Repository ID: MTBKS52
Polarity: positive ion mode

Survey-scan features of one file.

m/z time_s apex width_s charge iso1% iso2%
543.196 879 3.0e1 6 - - -
538.545 879 1.7e1 3 - - -
496.490 879 1.6e1 4 - - -
668.354 880 3.2e1 3 - - -
223.992 880 3.0e1 6 - - -
566.566 880 2.0e1 6 - - -
617.428 880 2.6e1 4 - - -
530.389 880 2.5e1 4 - - -
352.175 880 2.2e1 4 - - -
727.487 880 1.9e1 3 - - -
715.194 880 1.6e1 6 - - -
101.074 881 2.9e1 7 - - -
468.271 881 2.1e1 2 - - -
726.494 881 1.7e1 7 - - -
497.318 881 1.5e1 6 - - -
290.609 881 3.8e1 6 - - -
576.559 881 2.1e1 4 - - -
634.631 881 1.7e1 3 - - -
140.994 882 4.7e1 4 - - -
987.512 882 2.3e1 4 - - -
527.236 882 2.5e1 3 - - -
606.597 882 2.0e1 6 - - -
622.631 882 1.6e1 9 - - -
592.572 883 1.7e1 6 - - -
554.566 883 1.5e1 8 - - -
578.192 883 3.0e1 4 - - -
284.910 883 2.5e1 7 - - -
145.955 883 2.2e1 15 - - -
510.506 883 2.2e1 4 - - -
468.458 883 2.2e1 7 - - -
564.554 883 1.9e1 4 - - -
520.496 883 1.6e1 8 - - -
142.991 884 2.2e1 18 - - -
596.611 884 1.7e1 6 - - -
967.557 884 2.7e1 4 - - -
608.609 884 1.9e1 11 - - -
536.518 884 1.8e1 5 - - -
682.129 884 1.8e1 5 - - -
594.595 884 1.4e1 4 - - -
483.269 885 2.8e1 6 - - -
608.620 885 2.1e1 8 - - -
620.620 885 1.9e1 6 - - -
580.583 885 1.5e1 8 - - -
989.532 886 2.6e1 5 - - -
578.574 886 2.3e1 7 - - -
969.549 886 1.9e1 5 - - -
646.633 886 1.7e1 4 - - -
609.208 886 1.6e1 3 - - -
478.436 886 1.5e1 4 - - -
508.487 886 2.1e1 12 - - -
269.093 886 1.7e1 3 - - -
480.462 886 1.6e1 7 - - -
300.982 887 1.8e1 8 - - -
113.015 887 3.6e1 57 - - -
550.537 887 2.8e1 12 - - -
482.476 887 1.9e1 7 - - -
485.291 888 6.1e1 6 - - -
449.268 888 5.9e1 9 - - -
873.531 888 4.5e1 3 - - -
639.133 888 2.3e1 7 - - -
562.529 888 1.8e1 4 - - -
545.208 888 1.6e1 6 - - -
286.908 888 1.8e1 8 - - -
620.613 888 1.7e1 5 - - -
466.260 889 4.4e1 6 - - -
145.954 889 3.0e1 3 - - -
271.099 889 2.7e1 3 - - -
315.282 889 1.6e1 7 - - -
542.203 890 3.5e1 7 - - -
255.233 890 2.4e1 4 - - -
989.548 890 2.3e1 5 - - -
991.554 890 2.0e1 6 - - -
448.260 890 3.9e1 4 - - -
522.508 890 2.9e1 7 - - -
350.172 890 2.5e1 3 - - -
468.285 890 2.4e1 6 - - -
634.648 890 1.8e1 5 - - -
639.144 891 2.2e1 5 - - -
237.224 891 2.2e1 6 - - -
564.547 891 2.3e1 7 - - -
506.259 892 3.2e1 2 - - -
270.094 892 2.9e1 7 - - -
687.142 892 2.6e1 9 - - -
486.295 892 2.5e1 7 - - -
552.544 892 2.5e1 9 - - -
496.484 892 2.1e1 4 - - -
544.207 892 1.8e1 6 - - -
554.554 892 1.8e1 7 - - -
509.276 892 1.6e1 8 - - -
291.618 892 2.8e1 5 - - -
767.464 892 2.6e1 9 - - -
300.979 892 2.4e1 4 - - -
546.507 892 2.3e1 3 - - -
1023.478 892 2.2e1 12 - - -
648.640 892 1.6e1 7 - - -
304.974 893 3.3e1 16 - - -
529.242 893 2.9e1 5 - - -
522.500 893 2.8e1 5 - - -
592.585 893 2.5e1 5 - - -
302.979 893 7.0e1 13 - - -
536.525 893 2.6e1 6 - - -
969.584 893 2.4e1 4 - - -
564.563 893 2.2e1 6 - - -
542.209 894 4.5e1 9 - - -
241.887 894 3.9e1 15 - - -
606.604 894 2.7e1 7 - - -
482.472 894 2.4e1 11 - - -
1025.503 894 2.4e1 3 - - -
684.136 894 1.6e1 3 - - -
243.884 895 7.0e1 7 - - -
682.157 895 2.5e1 13 - - -
158.964 895 1.9e1 14 - - -
642.490 895 1.7e1 5 - - -
543.198 895 6.9e1 4 - - -
580.217 895 3.3e1 8 - - -
496.492 895 2.3e1 4 - - -
715.207 895 1.9e1 5 - - -
518.477 895 1.7e1 6 - - -
602.574 895 1.5e1 11 - - -
449.265 896 5.7e1 7 1 32 -
145.956 896 3.7e1 7 - - -
538.201 896 2.8e1 7 - - -
582.237 896 2.7e1 5 - - -
574.544 896 2.0e1 5 - - -
604.586 896 1.9e1 11 - - -
223.992 897 4.4e1 6 - - -
608.605 897 2.4e1 8 - - -
381.206 897 2.4e1 4 - - -
684.148 897 2.3e1 4 - - -
638.646 897 1.8e1 4 - - -
588.545 897 1.8e1 13 - - -
580.575 897 2.6e1 8 - - -
991.534 897 2.3e1 5 - - -
992.565 897 1.7e1 6 - - -
586.542 897 1.7e1 7 - - -
336.331 898 4.7e1 7 - - -
291.613 898 3.0e1 8 - - -
564.549 898 2.7e1 2 - - -
534.500 898 2.6e1 17 - - -
636.640 898 2.0e1 8 - - -
377.326 898 3.0e1 5 - - -
395.365 898 2.3e1 4 - - -
498.492 898 2.2e1 4 - - -
647.438 898 1.8e1 6 - - -
543.207 899 6.0e1 22 - - -
542.199 899 4.6e1 3 - - -
548.512 899 3.0e1 3 - - -
512.527 899 2.1e1 6 - - -
496.485 899 2.6e1 3 - - -
300.981 899 2.5e1 4 - - -
245.227 899 2.2e1 3 - - -
239.235 899 2.1e1 8 - - -
146.982 899 1.7e1 3 - - -
504.457 899 1.6e1 10 - - -
580.215 900 3.4e1 5 - - -
341.159 900 3.1e1 4 - - -
281.251 900 2.7e1 3 - - -
492.460 900 1.7e1 5 - - -
518.471 900 1.6e1 5 - - -
735.465 900 6.8e1 7 - - -
284.912 900 4.5e1 27 - - -
245.879 900 3.4e1 6 - - -
592.587 900 3.3e1 5 - - -
608.611 900 3.1e1 5 - - -
540.206 900 2.4e1 7 - - -
540.557 900 2.1e1 5 1 55 56
607.605 900 1.5e1 6 - - -
467.279 901 5.7e1 6 - - -
534.508 901 3.1e1 7 1 55 -
566.573 901 2.7e1 4 - - -
526.532 901 2.6e1 4 - - -
554.571 901 2.4e1 6 - - -
163.993 901 1.8e1 9 - - -
928.254 901 1.6e1 5 - - -
478.443 901 1.4e1 7 - - -
223.988 901 5.2e1 6 - - -
101.508 901 3.2e1 8 - - -
522.499 901 3.1e1 6 - - -
494.472 901 2.7e1 24 - - -
991.561 901 2.1e1 8 - - -
524.519 902 3.3e1 7 - - -
582.227 902 2.5e1 3 - - -
100.956 902 2.4e1 5 - - -
648.631 902 2.0e1 6 - - -
313.907 902 1.9e1 11 - - -
508.495 902 3.5e1 7 - - -
241.884 902 3.3e1 6 - - -
522.507 902 3.2e1 6 - - -
453.785 902 2.5e1 3 - - -
582.600 902 2.1e1 6 - - -
969.559 902 1.8e1 7 - - -
684.147 902 1.7e1 2 - - -
138.980 903 3.5e1 5 - - -
598.454 903 2.9e1 5 - - -
521.482 903 1.7e1 5 - - -
245.885 903 2.9e1 5 - - -
621.280 903 2.7e1 3 3 65 -
553.567 903 2.4e1 4 - - -
163.990 903 1.6e1 5 - - -
144.984 904 4.3e1 8 - - -
